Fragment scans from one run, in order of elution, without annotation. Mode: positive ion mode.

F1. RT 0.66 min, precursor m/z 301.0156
# Product m/z  norm. int.
107.0610  0.12
108.0680  0.25
109.0702  0.03
109.1041  0.03
130.0670  0.03
155.1195  0.03
159.0798  0.06
160.0816  0.03
168.0561  0.03
169.0640  0.09
170.0735  0.06
182.0269  0.03
185.0822  0.52
186.0901  1.00
187.0921  0.16
204.0333  0.17
206.0282  0.04
219.0431  0.10
219.0811  0.03
221.0592  0.70
222.0613  0.10
223.0561  0.21

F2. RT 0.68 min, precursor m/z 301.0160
# Product m/z  norm. int.
107.0606  0.13
108.0676  0.22
110.0723  0.03
129.1005  0.03
158.0710  0.03
159.0793  0.04
168.0562  0.03
169.0628  0.05
170.0674  0.03
177.0205  0.02
184.0750  0.03
185.0812  0.56
185.1644  0.04
186.0899  1.00
187.0924  0.12
204.0329  0.16
205.0344  0.03
206.0301  0.08
219.0447  0.13
221.0591  0.59
222.0594  0.08
223.0570  0.14

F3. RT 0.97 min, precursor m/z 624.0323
# Product m/z  norm. int.
331.9527  0.02
393.9702  0.04
413.9743  0.02
415.9718  0.02
455.9861  0.04
475.9917  0.03
477.9875  0.07
540.0044  0.14
558.0178  0.05
622.0286  1.00

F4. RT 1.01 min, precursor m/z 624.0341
# Product m/z  norm. int.
331.9516  0.03
393.9722  0.05
413.9774  0.02
455.9861  0.04
475.9938  0.03
477.9901  0.07
540.0038  0.16
541.0075  0.02
558.0142  0.06
622.0298  1.00
624.0309  0.04

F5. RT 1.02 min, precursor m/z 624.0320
# Product m/z  norm. int.
291.9369  0.02
331.9566  0.02
393.9701  0.04
413.9758  0.03
415.9705  0.02
455.9867  0.04
475.9937  0.05
477.9901  0.06
540.0063  0.15
541.0099  0.03
558.0152  0.06
622.0297  1.00
624.0335  0.03

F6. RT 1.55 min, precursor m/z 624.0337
# Product m/z  norm. int.
331.9532  0.03
393.9699  0.06
413.9784  0.03
415.9729  0.03
455.9867  0.03
475.9915  0.05
477.9890  0.08
540.0055  0.18
541.0079  0.02
558.0157  0.05
622.0292  1.00
624.0336  0.04

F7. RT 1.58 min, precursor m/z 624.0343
# Product m/z  norm. int.
289.9436  0.02
331.9519  0.03
393.9701  0.03
413.9773  0.03
415.9719  0.03
455.9869  0.04
475.9941  0.03
477.9895  0.06
540.0059  0.13
558.0160  0.05
622.0294  1.00
624.0356  0.03

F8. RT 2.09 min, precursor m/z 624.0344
# Product m/z  norm. int.
331.9560  0.02
393.9711  0.04
413.9728  0.04
415.9718  0.03
455.9887  0.03
475.9930  0.04
477.9887  0.06
540.0070  0.13
558.0158  0.04
622.0295  1.00

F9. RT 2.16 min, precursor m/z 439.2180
# Product m/z  norm. int.
62.0901  0.13
110.0700  0.26
120.0826  0.22
129.1013  0.44
131.0795  0.21
136.0753  1.00
137.0789  0.38
152.0401  0.13
157.0615  0.18
157.0955  0.15
178.0818  0.20
185.1159  0.14
201.0905  0.13
212.1045  0.14
221.0987  0.14
223.1074  0.15
244.1239  0.14
281.1064  0.15
293.0996  0.14
304.1335  0.15
378.2347  0.15
398.1324  0.14

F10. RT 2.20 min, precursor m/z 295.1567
# Product m/z  norm. int.
91.0518  0.08
107.0451  0.05
109.0624  0.02
110.0667  0.08
118.0614  0.03
119.0452  0.31
129.0965  0.05
130.1017  0.02
136.0718  1.00
137.0745  0.17
138.0790  0.02
156.1118  0.02
164.1109  0.03
175.1096  0.03
176.0763  0.02
197.1578  0.02
217.0643  0.03
239.1464  0.03

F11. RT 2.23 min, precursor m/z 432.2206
# Product m/z  norm. int.
115.0412  0.30
127.0431  0.23
129.0594  0.29
129.0954  0.38
136.0688  0.46
139.0448  0.24
155.0366  0.23
156.0671  0.32
157.0520  0.78
159.1028  0.81
173.0802  0.23
174.0774  1.00
175.0790  0.21
184.0616  0.80
199.0965  0.21
202.0707  0.73
224.0909  0.51
231.1588  0.28
256.1126  0.31
265.1162  0.29
283.1223  0.63
301.1303  0.42

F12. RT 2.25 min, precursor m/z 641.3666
# Product m/z  norm. int.
129.0960  0.14
136.0658  0.14
153.0961  0.16
155.1111  0.16
169.1250  0.13
184.0951  0.13
186.0770  0.13
215.1293  0.74
216.1326  0.13
224.1623  0.14
269.1474  0.44
295.1134  0.14
313.2085  0.20
322.1608  0.12
329.1660  0.13
330.1690  0.13
365.2003  0.26
382.2277  0.40
410.2188  0.45
411.2236  0.17
427.2430  0.36
641.3683  1.00

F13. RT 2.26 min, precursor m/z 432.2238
# Product m/z  norm. int.
110.0671  0.20
115.0437  0.40
129.0593  0.44
129.0951  0.42
136.0696  0.39
139.0438  0.39
156.0699  0.26
157.0526  0.69
159.1055  0.40
174.0780  1.00
184.0618  0.86
187.0987  0.39
202.0731  0.65
210.1133  0.25
224.0931  0.59
231.1597  0.21
238.1064  0.21
256.1174  0.22
266.1036  0.21
283.1291  0.57
284.1095  0.38
301.1347  0.27

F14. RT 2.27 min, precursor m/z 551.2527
# Product m/z  norm. int.
102.0474  0.27
120.0732  0.22
129.0957  0.41
130.0969  0.17
132.0735  0.18
133.0540  1.00
136.0688  0.31
164.0733  0.19
171.1033  0.27
173.0804  0.19
187.0615  0.28
187.0995  0.22
223.0961  0.19
229.0760  0.17
229.1041  0.25
237.1022  0.19
246.1335  0.30
277.1027  0.18
300.1132  0.20
325.2040  0.18
378.6691  0.21
486.1725  0.25

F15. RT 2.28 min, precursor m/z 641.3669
# Product m/z  norm. int.
129.0954  0.21
155.1110  0.08
185.1184  0.07
197.1557  0.09
215.1287  0.73
216.1322  0.11
224.1644  0.11
269.1480  0.21
294.1703  0.07
295.2015  0.08
299.1568  0.07
312.1424  0.08
313.2088  0.22
329.1651  0.14
339.1872  0.06
365.2002  0.08
382.2274  0.36
383.2306  0.12
410.2188  0.38
411.2238  0.10
427.2447  0.25
641.3656  1.00

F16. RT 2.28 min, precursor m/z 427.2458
# Product m/z  norm. int.
110.0673  0.34
112.0815  0.26
116.0637  0.26
120.0766  0.36
128.0593  0.25
129.0960  1.00
130.0457  0.23
136.0710  0.36
143.0792  0.26
181.0867  0.32
187.0986  0.26
198.1185  0.31
204.1301  0.23
214.1114  0.23
215.1282  0.67
216.1417  0.22
218.0875  0.24
226.1057  0.23
244.0807  0.23
268.1311  0.26
272.1261  0.22
339.0892  0.24

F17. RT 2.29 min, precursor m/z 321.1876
# Product m/z  norm. int.
110.0656  0.24
125.0652  0.21
129.0960  1.00
136.0697  0.27
139.0794  0.23
150.0476  0.22
152.1357  0.28
153.0950  0.29
155.1098  0.33
181.0893  0.36
181.1254  0.22
197.1555  0.71
198.1131  0.47
214.1803  0.22
215.1283  0.45
224.1648  0.72
252.1579  0.28
269.1491  0.45
295.1173  0.21
295.1978  0.29
296.1841  0.19
313.2085  0.30

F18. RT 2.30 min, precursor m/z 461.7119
# Product m/z  norm. int.
110.0658  1.00
111.0676  0.09
116.0645  0.88
117.0677  0.12
129.0964  0.11
136.0686  0.14
143.1103  0.09
166.0526  0.13
167.0852  0.09
171.1393  0.10
187.0980  0.13
195.0783  0.33
237.1235  0.13
265.1140  0.09
306.1034  0.09
318.1754  0.10
322.1339  0.10
324.1138  0.20
336.1860  0.28
393.2054  0.08
439.1354  0.40
440.1392  0.10

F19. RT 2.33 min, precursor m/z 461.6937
# Product m/z  norm. int.
110.0617  1.00
116.0603  0.78
120.0707  0.43
127.0744  0.33
129.0910  0.49
136.0646  0.31
147.0632  0.25
159.0734  0.22
173.1141  0.34
187.1244  0.21
189.1055  0.32
195.0696  0.27
199.0994  0.20
201.1041  0.35
202.0618  0.22
215.1205  0.28
243.1096  0.32
244.1166  0.21
296.1078  0.23
336.1706  0.34
439.1160  0.41
443.1964  0.24

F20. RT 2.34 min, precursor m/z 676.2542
# Product m/z  norm. int.
102.0469  0.13
136.0599  0.19
183.0960  0.16
184.0539  0.24
185.0379  0.19
187.0944  0.14
201.1037  0.27
202.0642  0.91
203.0635  0.15
217.0619  0.19
229.0980  0.53
247.1110  0.19
298.1173  0.14
313.0868  0.47
314.0707  0.19
331.0944  1.00
332.0974  0.17
413.1285  0.17
430.1575  0.34
431.1504  0.16
559.1834  0.14
676.2640  0.14

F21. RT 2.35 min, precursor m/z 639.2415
# Product m/z  norm. int.
101.0626  0.49
110.0604  0.22
129.0909  0.33
136.0640  0.70
148.0440  0.31
159.0716  0.19
167.0653  0.18
173.1129  1.00
201.1049  0.79
237.1068  0.18
245.0942  0.22
247.0869  0.31
264.1089  0.20
270.0891  0.19
292.1011  0.25
310.1071  0.20
311.0955  0.26
329.1548  0.74
330.1597  0.20
421.1373  0.47
439.1427  0.23
492.1920  0.22

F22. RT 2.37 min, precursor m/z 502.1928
# Product m/z  norm. int.
129.0843  0.36
136.0562  0.28
143.0969  0.24
155.0576  0.20
156.0787  0.22
157.0764  0.17
157.1116  0.23
159.0557  0.17
167.0584  0.24
185.0673  0.21
187.0819  0.18
197.0770  0.17
201.0943  1.00
202.0958  0.19
203.0739  0.79
204.0757  0.16
215.0729  0.24
215.1080  0.23
229.0848  0.35
272.0866  0.17
343.0932  0.20
402.1530  0.18

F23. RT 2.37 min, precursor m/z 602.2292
# Product m/z  norm. int.
173.0321  0.26
189.0976  0.28
196.1170  0.69
197.1012  0.99
198.0598  0.30
214.1250  1.00
224.1071  0.30
225.0913  0.48
242.1156  0.41
244.0585  0.32
281.1216  0.24
282.1062  0.27
286.0999  0.23
351.1158  0.49
357.1251  0.23
369.1255  0.19
396.1322  0.48
397.1163  0.90
468.1460  0.21
485.1676  0.26
584.2216  0.51
602.2271  0.30

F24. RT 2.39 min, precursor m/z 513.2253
# Product m/z  norm. int.
139.0654  0.02
157.1102  0.14
167.0561  0.03
169.1078  0.04
184.0796  0.04
185.1002  0.23
186.0590  0.04
186.1030  0.04
195.0460  0.03
212.0708  0.03
215.1068  1.00
216.1096  0.11
225.0892  0.06
230.0776  0.03
253.0798  0.09
295.0844  0.23
296.0859  0.05
299.1267  0.12
311.1251  0.04
312.1089  0.08
329.1325  0.12
411.1268  0.06

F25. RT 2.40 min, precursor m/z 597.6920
# Product m/z  norm. int.
110.0544  0.31
127.0683  0.23
129.0831  0.22
136.0550  0.25
155.0592  0.47
159.0510  0.14
169.1047  0.15
173.1028  0.19
186.0596  0.26
187.0792  1.00
189.0952  0.27
197.0987  0.41
201.0912  0.16
214.1231  0.18
215.1058  0.25
225.0900  0.20
244.0575  0.15
244.0916  0.40
282.0995  0.17
327.0830  0.44
352.1417  0.37
397.1166  0.19

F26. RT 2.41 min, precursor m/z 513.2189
# Product m/z  norm. int.
129.0809  0.03
136.0537  0.03
157.1071  0.16
167.0534  0.04
169.1051  0.05
184.0772  0.03
185.0976  0.21
186.0556  0.04
186.0988  0.03
195.0426  0.04
212.0679  0.03
215.1037  1.00
216.1066  0.11
225.0860  0.07
253.0761  0.08
294.0963  0.03
295.0804  0.21
296.0859  0.05
299.1226  0.11
312.1042  0.08
329.1272  0.10
411.1190  0.05

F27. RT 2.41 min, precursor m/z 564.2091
# Product m/z  norm. int.
120.0596  0.02
129.0813  0.03
136.0532  0.42
137.0548  0.04
143.0973  0.03
187.0770  1.00
187.1131  0.66
188.0791  0.12
188.1163  0.07
215.1030  0.36
216.1064  0.04
217.0481  0.03
233.0902  0.05
261.0800  0.07
262.0832  0.02
279.0915  0.03
350.1137  0.22
351.1168  0.07
378.1357  0.03

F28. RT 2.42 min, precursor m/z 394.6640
# Product m/z  norm. int.
120.0603  0.18
129.0440  0.15
129.0809  1.00
130.0835  0.09
136.0530  0.11
152.1170  0.11
171.0484  0.19
189.0559  0.12
195.0802  0.35
197.0949  0.15
197.1331  0.13
209.0574  0.24
217.0454  0.15
224.1376  0.16
226.0813  0.33
242.1099  0.09
244.0891  0.31
245.0897  0.10
327.1113  0.12
339.1476  0.10
357.1507  0.14
393.1458  0.20

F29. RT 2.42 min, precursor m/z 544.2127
# Product m/z  norm. int.
110.0524  0.21
120.0594  0.06
129.0802  0.20
136.0539  0.11
143.0935  0.09
171.0844  0.11
171.1217  0.07
173.1004  0.08
195.0555  0.11
199.0390  0.07
199.1114  0.10
201.0892  0.06
215.1032  0.07
216.0606  0.32
228.0980  0.07
230.0753  0.19
254.1073  0.08
279.0880  1.00
280.0924  0.20
336.1477  0.24
439.0822  0.21
510.1104  0.10

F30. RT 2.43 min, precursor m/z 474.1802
# Product m/z  norm. int.
110.0542  0.06
123.0234  0.11
129.0500  0.06
129.0810  0.23
130.0270  0.06
132.0799  0.06
136.0533  0.09
156.0523  0.07
165.0280  0.15
173.0988  0.06
183.1175  0.06
187.1138  0.05
200.1046  0.05
201.0905  0.07
215.1051  0.08
217.1015  0.06
222.0755  1.00
223.0786  0.19
231.0240  0.05
236.0896  0.09
310.1604  0.06
474.1807  0.47

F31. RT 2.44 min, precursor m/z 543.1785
# Product m/z  norm. int.
110.0535  0.26
138.0429  0.02
171.1208  0.03
182.0514  0.04
195.0560  0.13
233.0889  0.03
237.0956  0.05
265.0854  0.03
279.0891  1.00
280.0916  0.16
302.0480  0.03
306.0703  0.03
318.1401  0.03
324.0769  0.07
336.1483  0.19
337.1515  0.03
393.1592  0.04
439.0853  0.19
440.0871  0.04
482.1202  0.05
510.1102  0.10
522.1801  0.04

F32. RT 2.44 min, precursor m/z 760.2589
# Product m/z  norm. int.
101.0546  0.25
131.0598  0.11
159.0506  0.26
200.0704  0.12
214.1202  0.12
242.1095  0.08
244.0533  0.08
286.0924  0.16
287.0886  1.00
288.0910  0.13
357.1183  0.14
397.1066  0.14
400.1528  0.24
414.1307  0.11
457.1652  0.12
474.1782  0.23
554.1649  0.11
572.1720  0.17
602.2139  0.10
625.1898  0.08
643.1981  0.23
760.2576  0.28

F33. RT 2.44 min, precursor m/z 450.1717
# Product m/z  norm. int.
101.0539  0.34
110.0538  0.30
120.0611  0.28
127.0662  0.36
129.0808  1.00
132.0798  0.33
136.0528  0.59
155.0560  0.50
183.0836  0.30
195.0801  0.34
199.0755  0.23
227.0649  0.60
240.0925  0.35
244.0912  0.25
258.0995  0.23
263.0950  0.22
284.0763  0.34
301.1006  0.21
315.1147  0.50
355.1028  0.31
395.0909  0.22
412.1538  0.33

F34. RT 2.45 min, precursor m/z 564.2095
# Product m/z  norm. int.
120.0608  0.04
129.0797  0.05
136.0529  0.25
137.0537  0.05
159.0538  0.03
173.0964  0.03
187.0769  1.00
187.1135  0.63
188.0804  0.10
188.1166  0.11
201.0525  0.03
215.1040  0.29
216.1058  0.03
226.0829  0.03
233.0898  0.10
240.0969  0.03
259.1017  0.02
261.0814  0.06
279.0880  0.03
350.1133  0.15
351.1147  0.05
378.1399  0.05

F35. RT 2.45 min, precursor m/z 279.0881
# Product m/z  norm. int.
91.0388  0.02
103.0375  0.24
110.0536  0.02
119.0521  0.02
120.0610  1.00
121.0646  0.15
129.0802  0.02
132.0800  0.02
147.0894  0.02
148.9990  0.03
234.0911  0.02

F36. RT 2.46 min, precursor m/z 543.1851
# Product m/z  norm. int.
110.0548  0.40
111.0571  0.04
166.0356  0.04
171.1229  0.04
182.0531  0.04
195.0579  0.16
237.0985  0.07
279.0916  1.00
280.0944  0.15
302.0532  0.04
306.0719  0.05
318.1436  0.05
322.1007  0.03
324.0808  0.09
336.1513  0.22
337.1541  0.04
393.1635  0.06
439.0898  0.25
440.0924  0.05
482.1252  0.06
510.1158  0.13
522.1859  0.04

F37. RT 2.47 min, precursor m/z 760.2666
# Product m/z  norm. int.
101.0558  0.30
131.0605  0.14
159.0520  0.22
214.1231  0.13
225.0879  0.09
242.1139  0.08
244.0547  0.10
286.0962  0.17
287.0905  1.00
288.0926  0.15
329.1310  0.09
357.1213  0.15
397.1108  0.10
400.1576  0.28
414.1317  0.12
457.1694  0.16
468.1360  0.08
474.1835  0.25
572.1790  0.15
602.2206  0.08
643.2039  0.17
760.2665  0.22

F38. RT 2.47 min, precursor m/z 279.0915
# Product m/z  norm. int.
93.0548  0.03
103.0382  0.23
110.0551  0.03
118.0480  0.02
120.0625  1.00
121.0637  0.13
131.0503  0.03
132.0827  0.02
145.0675  0.02
148.9999  0.03
210.0750  0.03
227.0714  0.02
235.0936  0.02
249.1120  0.02
260.0538  0.02
275.0511  0.02

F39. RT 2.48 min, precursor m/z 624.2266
# Product m/z  norm. int.
120.0621  0.03
129.0465  0.02
136.0541  0.03
196.1148  0.04
197.0985  0.07
214.1224  0.09
229.1186  0.03
393.9089  0.04
413.9135  0.03
415.9091  0.04
442.2073  0.03
455.9180  0.03
475.9175  0.04
477.9164  0.05
539.9220  0.13
540.9283  0.02
557.9333  0.06
621.9333  1.00

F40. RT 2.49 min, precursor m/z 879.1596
# Product m/z  norm. int.
230.0323  0.29
247.0778  0.20
256.0779  0.27
361.0852  0.85
434.0674  1.00
435.0663  0.22
462.0568  0.88
463.0579  0.20
519.0649  0.75
588.0730  0.44
616.0649  0.26
633.0851  0.69
634.0834  0.23
731.0701  0.46
732.0693  0.20
748.0906  0.84
749.0847  0.50
816.1411  0.21
861.1500  0.19
862.1369  0.34
863.1411  0.21
879.1604  0.50

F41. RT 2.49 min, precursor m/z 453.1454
# Product m/z  norm. int.
110.0490  0.05
116.0485  0.10
120.0573  1.00
121.0597  0.12
129.0773  0.13
136.0484  0.10
143.0524  0.06
161.0610  0.27
162.0598  0.05
171.0419  0.14
172.0396  0.07
187.0710  0.10
187.1065  0.05
189.0510  0.15
200.0999  0.04
207.0714  0.35
219.1046  0.06
229.1108  0.07
235.0613  0.09
265.1018  0.26
266.1036  0.07
318.0823  0.05

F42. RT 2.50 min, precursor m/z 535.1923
# Product m/z  norm. int.
110.0490  0.35
120.0577  0.53
129.0765  1.00
130.0398  0.31
130.0609  0.28
136.0492  0.94
143.0895  0.45
144.0523  0.28
157.0299  0.37
157.0653  0.24
159.0829  0.35
171.0781  0.37
173.0946  0.36
187.0721  0.55
187.1083  0.31
201.0856  0.23
227.0561  0.38
233.1193  0.31
265.0718  0.36
284.0680  0.29
288.0731  0.51
316.0606  0.33

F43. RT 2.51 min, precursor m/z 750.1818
# Product m/z  norm. int.
110.0497  0.12
129.0756  0.29
136.0487  0.16
143.0870  0.13
147.0469  0.13
159.0445  0.12
169.0643  0.12
171.0778  0.16
187.0335  0.31
215.0944  0.16
230.0311  0.20
230.0676  0.14
241.0745  0.16
279.0789  1.00
280.0825  0.16
302.0374  0.53
345.0784  0.17
373.0623  0.60
374.0615  0.14
444.1218  0.19
472.1119  0.45
748.2513  0.15

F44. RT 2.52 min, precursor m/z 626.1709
# Product m/z  norm. int.
120.0570  0.12
129.0771  0.07
136.0493  0.08
141.0731  0.14
155.0508  0.06
155.0865  0.16
183.0773  0.15
200.0999  1.00
201.1000  0.08
211.0634  0.08
212.0589  0.05
214.0387  0.06
228.0894  0.26
229.1090  0.07
234.0786  0.09
235.0639  0.08
247.0621  0.16
285.0970  0.06
327.0992  0.06
517.1508  0.11
622.9073  0.22
623.9127  0.11

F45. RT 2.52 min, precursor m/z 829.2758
# Product m/z  norm. int.
203.0634  0.36
229.1056  0.37
284.0653  0.27
372.1117  0.58
384.0720  0.37
401.1007  0.34
415.1482  0.26
469.1500  0.65
486.1694  0.32
496.1564  0.26
497.1390  0.80
514.1606  0.99
515.1616  0.31
556.1965  0.32
582.2071  0.28
599.2313  0.36
609.2180  0.27
610.1992  0.48
611.2035  0.27
627.2177  1.00
628.2259  0.37
829.2703  0.26

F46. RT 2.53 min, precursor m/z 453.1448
# Product m/z  norm. int.
103.0350  0.13
110.0496  0.25
120.0577  1.00
129.0767  0.44
136.0486  0.41
155.0547  0.10
161.0605  0.12
171.0810  0.12
187.0718  0.25
187.1073  0.10
189.0505  0.10
193.0603  0.11
201.0842  0.11
207.0730  0.12
213.1189  0.10
217.0580  0.11
226.1095  0.14
229.1118  0.15
240.0856  0.12
265.1032  0.11
285.0785  0.11
451.1289  0.13

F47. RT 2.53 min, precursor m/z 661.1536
# Product m/z  norm. int.
110.0490  0.17
116.0478  0.13
120.0563  0.19
129.0761  0.16
136.0491  0.14
156.0455  0.37
161.0603  0.14
171.0413  0.19
189.0487  0.14
199.0305  0.16
215.0970  0.12
216.0554  1.00
217.0746  0.46
228.0909  0.10
243.0869  0.11
254.0982  0.14
262.0674  0.14
319.0783  0.13
329.1180  0.62
330.1191  0.26
442.1815  0.17
491.1241  0.10

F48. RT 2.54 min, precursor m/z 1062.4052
# Product m/z  norm. int.
279.1060  0.20
301.0847  0.10
385.1716  0.09
470.1060  0.09
472.1566  0.10
487.1303  0.12
499.2030  0.10
569.1646  0.17
586.1907  0.24
614.2177  0.10
657.2567  0.10
668.2239  0.24
669.2274  0.10
685.2471  0.70
686.2504  0.21
756.3115  0.12
766.2954  0.09
767.2823  0.23
784.3063  1.00
785.3082  0.42
786.3117  0.12
1062.4047  0.20

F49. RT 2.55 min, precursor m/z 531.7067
# Product m/z  norm. int.
120.0682  0.07
129.0888  0.08
136.0615  0.08
143.1050  0.06
159.0638  0.06
171.1324  0.27
172.0541  0.13
187.0530  0.09
199.1235  0.15
201.1064  0.07
279.1066  1.00
280.1096  0.13
284.0607  0.11
286.1120  0.09
301.0860  0.11
302.0719  0.08
399.0751  0.08
416.1004  0.12
442.1150  0.06
470.1045  0.08
470.1375  0.07
487.1301  0.06

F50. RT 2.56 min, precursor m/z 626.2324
# Product m/z  norm. int.
110.0594  0.16
120.0694  0.39
129.0901  0.20
136.0628  0.32
157.1203  0.15
159.0777  0.26
171.0982  0.19
173.1120  0.16
183.0949  0.16
185.1101  0.19
187.0897  0.16
187.1254  0.29
200.1203  0.22
201.1048  0.22
215.1199  0.21
229.1310  0.30
230.1006  0.16
231.0856  0.19
234.0999  0.31
382.1695  0.17
622.9713  1.00
623.9666  0.29

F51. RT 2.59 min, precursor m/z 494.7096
# Product m/z  norm. int.
128.0869  0.05
129.0820  0.38
173.1014  1.00
174.1043  0.08
195.0819  0.06
197.0971  0.05
197.1330  0.02
201.0912  0.12
203.1060  0.04
209.0592  0.03
214.1209  0.03
217.0467  0.04
226.0826  0.09
242.1110  0.05
244.0905  0.10
313.1380  0.03
327.1143  0.05
339.1491  0.02
345.1217  0.07
440.1795  0.07
456.1344  0.03
458.1874  0.10

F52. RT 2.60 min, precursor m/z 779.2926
# Product m/z  norm. int.
129.0824  0.28
136.0536  0.84
183.1193  0.15
200.0716  0.29
201.0544  0.48
216.0637  0.27
218.0780  0.26
242.1105  0.16
244.0896  0.17
247.0689  0.13
249.1187  1.00
250.1240  0.18
265.0736  0.14
273.0744  0.16
277.1107  0.43
328.1076  0.18
329.0927  0.23
341.1274  0.68
346.1162  0.14
454.1929  0.30
549.1798  0.15
582.2329  0.18

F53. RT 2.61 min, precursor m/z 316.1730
# Product m/z  norm. int.
103.0404  0.04
120.0645  0.04
124.0192  0.04
124.0545  0.04
130.0468  0.06
131.0408  0.04
132.0607  0.04
132.0804  0.06
136.0535  0.06
144.0574  0.07
146.0327  0.03
157.1083  1.00
158.1107  0.09
159.0665  0.12
166.0571  0.03
180.0729  0.04
185.0979  0.13
203.1078  0.05
237.9609  0.03
240.0566  0.03
244.0822  0.03
245.1454  0.14

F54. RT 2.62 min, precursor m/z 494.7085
# Product m/z  norm. int.
120.0615  0.03
128.0856  0.07
129.0816  0.43
130.0845  0.04
173.1008  1.00
174.1040  0.08
189.0570  0.04
195.0813  0.06
197.0971  0.04
197.1337  0.05
201.0907  0.16
203.1064  0.05
214.1205  0.05
217.0468  0.04
225.0863  0.05
226.0821  0.11
242.1119  0.08
244.0890  0.10
327.1137  0.06
345.1208  0.08
440.1787  0.06
458.1863  0.11

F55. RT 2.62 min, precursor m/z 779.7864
# Product m/z  norm. int.
120.0587  0.22
129.0815  0.45
136.0548  0.97
186.0912  0.23
195.0799  0.22
201.0535  0.44
215.1043  0.25
219.0737  0.25
226.0854  0.22
240.0587  0.24
242.1098  0.32
243.0967  0.24
244.0546  0.24
249.1192  1.00
269.0817  0.31
277.1105  0.59
341.1286  0.58
454.1917  0.22
471.2132  0.22
549.1740  0.23
582.2300  0.26
779.7921  0.25

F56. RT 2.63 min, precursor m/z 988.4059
# Product m/z  norm. int.
129.0809  0.16
138.0301  0.16
187.0818  0.17
211.1105  0.16
215.1059  0.16
231.0605  0.75
244.0839  0.16
345.1180  0.19
354.1525  0.21
417.1224  0.17
441.1740  0.26
473.1650  0.16
532.1532  0.16
545.2043  0.21
546.2053  0.19
658.2656  0.31
660.2732  0.16
759.2730  0.17
786.3107  0.23
899.3752  0.23
971.3589  0.16
988.4059  1.00

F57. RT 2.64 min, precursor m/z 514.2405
# Product m/z  norm. int.
120.0617  0.41
129.0813  0.45
130.0446  0.13
136.0542  0.53
143.0935  0.19
156.0513  0.15
157.1060  0.17
166.0605  0.15
169.0714  0.16
171.0869  0.15
173.0637  0.12
173.0997  0.32
187.0774  1.00
187.1145  0.15
197.0966  0.33
199.1521  0.13
201.0931  0.30
215.1020  0.22
229.1194  0.14
235.0681  0.13
242.1113  0.13
300.1404  0.16

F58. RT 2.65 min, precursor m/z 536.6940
# Product m/z  norm. int.
101.0536  0.86
131.0582  0.74
143.0931  0.22
159.0492  0.71
176.0724  0.33
196.1102  0.36
197.0952  0.64
200.0685  0.30
203.1039  0.56
214.1188  0.40
224.0986  0.23
225.0847  0.45
228.0948  0.31
242.1088  0.28
244.0499  0.47
286.0905  0.36
287.0868  1.00
313.1339  0.21
343.1022  0.22
396.1192  0.21
397.1044  0.28
468.1267  0.21

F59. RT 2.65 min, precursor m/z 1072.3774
# Product m/z  norm. int.
287.0862  0.44
299.1193  0.19
331.1387  0.22
400.1525  0.19
414.1231  0.19
456.1675  0.18
457.1605  0.20
554.1586  0.17
572.1659  0.29
584.2045  0.31
625.1868  0.43
626.1781  0.16
643.1935  0.67
724.2335  0.19
725.2219  0.20
742.2427  1.00
743.2468  0.28
870.2828  0.34
871.2819  0.23
983.3444  0.45
984.3447  0.31
1072.3777  0.92

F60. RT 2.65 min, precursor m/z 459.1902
# Product m/z  norm. int.
120.0604  0.06
129.0807  0.50
130.0836  0.05
136.0524  0.09
155.0898  0.06
173.0984  1.00
174.1030  0.08
197.0938  0.08
200.1049  0.06
201.0895  0.11
209.0569  0.07
215.1021  0.06
217.0457  0.07
226.0809  0.19
229.1141  0.09
242.1081  0.11
243.0933  0.06
244.0887  0.15
327.1097  0.06
345.1177  0.08
357.1536  0.05
440.1734  0.08

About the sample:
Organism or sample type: Homo sapiens
MS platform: maXis
Preparation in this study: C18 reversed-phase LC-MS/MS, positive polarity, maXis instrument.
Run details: clinical group: inflammatory bowel disease; method: C18 LC-MS/MS, positive mode, maXis; material: stool
Dataset: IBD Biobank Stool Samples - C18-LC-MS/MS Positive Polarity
